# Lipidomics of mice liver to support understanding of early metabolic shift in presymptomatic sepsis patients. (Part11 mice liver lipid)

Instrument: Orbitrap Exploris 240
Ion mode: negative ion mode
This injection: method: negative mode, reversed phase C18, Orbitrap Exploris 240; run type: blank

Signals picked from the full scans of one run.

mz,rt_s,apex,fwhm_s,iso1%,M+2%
239.949,1270,8.1e5,3,-,-
352.853,1270,6.6e5,2,-,-
469.781,1270,5.8e5,5,-,-
225.897,1270,4.4e5,3,-,-
557.834,1270,4.3e5,4,-,-
500.784,1270,3.4e5,6,-,-
241.946,1270,2.7e5,3,-,-
205.988,1270,2.5e5,3,-,-
229.921,1270,2.5e5,5,-,-
420.841,1270,2.3e5,3,-,-
231.918,1270,1.9e5,3,-,-
252.927,1270,1.6e5,5,-,-
227.894,1270,1.2e5,5,-,-
225.799,1270,1.1e5,3,-,-
313.968,1270,1.1e5,3,-,-
361.889,1270,1.0e5,2,-,-
488.828,1270,9.3e4,8,-,-
262.955,1270,9.2e4,3,-,-
429.876,1270,8.8e4,3,-,-
202.940,1270,7.9e4,19,-,-
212.911,1270,7.9e4,5,-,-
618.785,1270,7.6e4,4,-,-
537.768,1270,7.6e4,5,-,-
254.924,1270,7.1e4,3,-,-
634.829,1270,6.7e4,14,-,-
424.911,1273,1.4e5,26,-,-
498.853,1273,6.1e4,21,-,-
272.959,1273,1.5e5,33,32,-
582.820,1274,8.7e4,18,-,-
576.863,1275,1.4e5,22,-,-
622.856,1275,9.3e4,23,-,-
200.859,1275,6.4e4,4,-,-
356.923,1278,1.1e5,24,21,-
712.777,1278,7.5e4,28,-,-
628.810,1280,6.6e4,33,-,-
239.949,1284,1.5e5,3,-,-
249.978,1284,1.6e5,3,-,-
235.926,1300,2.7e5,3,-,-
249.978,1300,2.4e5,3,-,-
231.918,1300,1.1e5,3,-,-
365.884,1300,1.0e5,3,-,-
225.799,1300,8.2e4,5,-,-
231.871,1300,7.8e4,5,-,-
239.903,1300,7.5e4,3,-,-
313.968,1300,7.0e4,7,-,-
227.796,1300,5.8e4,6,-,-
215.868,1307,4.8e5,3,-,-
249.978,1307,3.8e5,3,13,-
235.926,1307,3.8e5,3,-,-
225.897,1307,3.4e5,3,-,-
239.949,1307,3.2e5,3,-,-
217.865,1307,3.0e5,3,-,-
227.894,1307,1.4e5,3,-,-
352.854,1307,6.7e4,3,-,-
482.811,1307,5.7e4,3,-,-
